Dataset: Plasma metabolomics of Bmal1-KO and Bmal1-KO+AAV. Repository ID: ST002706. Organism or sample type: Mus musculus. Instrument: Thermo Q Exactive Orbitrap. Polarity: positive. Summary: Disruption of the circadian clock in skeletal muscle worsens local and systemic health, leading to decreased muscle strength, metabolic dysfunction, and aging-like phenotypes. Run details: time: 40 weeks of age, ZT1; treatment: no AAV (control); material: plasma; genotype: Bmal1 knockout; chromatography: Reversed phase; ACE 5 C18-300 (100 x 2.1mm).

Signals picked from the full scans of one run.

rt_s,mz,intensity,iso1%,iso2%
90,157.122,2.0e5,-,-
90,222.043,1.0e5,-,-
91,247.092,8.0e5,10,-
91,173.043,3.3e5,-,-
91,166.053,3.1e5,-,-
91,105.052,1.3e5,-,-
91,207.174,1.1e5,-,-
92,143.959,2.3e5,-,-
92,83.061,2.7e5,-,-
92,172.096,2.4e5,-,-
92,70.013,2.2e5,-,-
92,215.042,1.6e5,-,-
92,165.091,1.1e5,-,-
92,141.127,1.1e5,-,-
92,131.107,1.0e5,-,-
92,174.052,1.8e5,-,-
92,132.113,1.1e5,-,-
92,144.957,2.0e5,-,-
93,143.031,2.7e5,-,-
93,203.102,2.0e5,-,-
94,283.032,2.2e5,-,-
94,123.047,1.4e5,-,-
94,129.054,1.0e5,-,-
94,176.055,2.1e5,-,-
94,134.044,1.1e5,-,-
94,155.045,3.5e5,-,-
94,179.044,2.6e5,-,-
95,209.055,9.8e5,10,-
95,171.534,2.3e5,-,-
95,136.062,2.1e5,-,-
95,187.031,1.6e5,-,-
97,129.052,3.7e5,-,-
97,212.102,2.2e5,-,-
97,173.091,2.0e5,-,-
98,156.042,3.9e5,-,-
98,208.063,2.6e5,8,-
98,186.112,2.2e5,10,-
99,131.034,7.7e5,6,-
99,171.026,3.7e5,6,-
100,142.086,3.7e5,8,-
100,137.026,3.3e5,-,-
100,159.008,3.2e5,-,-
100,100.040,2.2e5,-,-
100,164.068,1.2e5,-,-
100,154.097,5.5e5,6,-
100,205.050,1.8e5,-,-
100,113.024,5.3e5,6,-
100,157.047,2.6e5,-,-
100,113.057,1.2e5,-,-
101,73.065,2.7e5,-,-
102,263.171,5.1e5,11,-
102,219.097,1.2e5,-,-
103,139.050,8.6e5,7,-
103,147.089,1.1e5,-,-
103,186.980,1.2e5,-,-
103,124.052,1.1e5,-,-
103,217.129,2.2e5,-,-
104,487.177,5.6e5,23,-
104,266.074,7.5e5,10,-
104,509.159,5.9e5,21,5
104,383.152,5.3e5,16,-
104,138.055,2.6e5,-,-
104,226.068,1.5e5,-,-
104,186.076,1.1e5,-,-
104,184.985,2.9e5,-,-
104,197.053,2.0e5,-,-
104,136.037,2.0e5,-,-
104,282.048,1.7e5,-,-
104,129.066,1.3e5,-,-
104,198.087,2.0e5,-,-
104,139.963,1.3e5,-,-
105,348.069,4.4e5,12,-
106,131.034,4.8e5,6,-
106,312.110,7.7e5,13,4
106,167.092,1.5e5,-,-
107,161.969,2.5e5,-,-
107,162.967,1.8e5,-,-
108,155.031,1.5e5,-,-
108,182.985,4.9e5,-,-
108,158.002,3.3e5,5,-
108,83.022,2.3e5,-,-
109,130.017,1.3e5,-,-
109,120.024,3.5e5,-,-
110,176.164,1.6e5,-,-
111,156.042,4.9e5,-,-
112,146.117,8.9e5,7,-
112,127.036,3.7e5,-,-
112,120.066,2.0e5,-,-
113,172.040,7.6e5,7,5
113,162.076,5.2e5,-,-
113,158.117,3.6e5,8,-
113,105.055,2.4e5,-,-
113,184.058,2.1e5,-,-
113,257.146,1.7e5,10,-
113,86.060,1.4e5,-,-
113,195.115,1.1e5,-,-
114,90.526,9.7e5,-,-
115,148.096,3.7e5,-,-
116,153.546,2.1e5,-,-
116,134.534,1.1e5,-,-
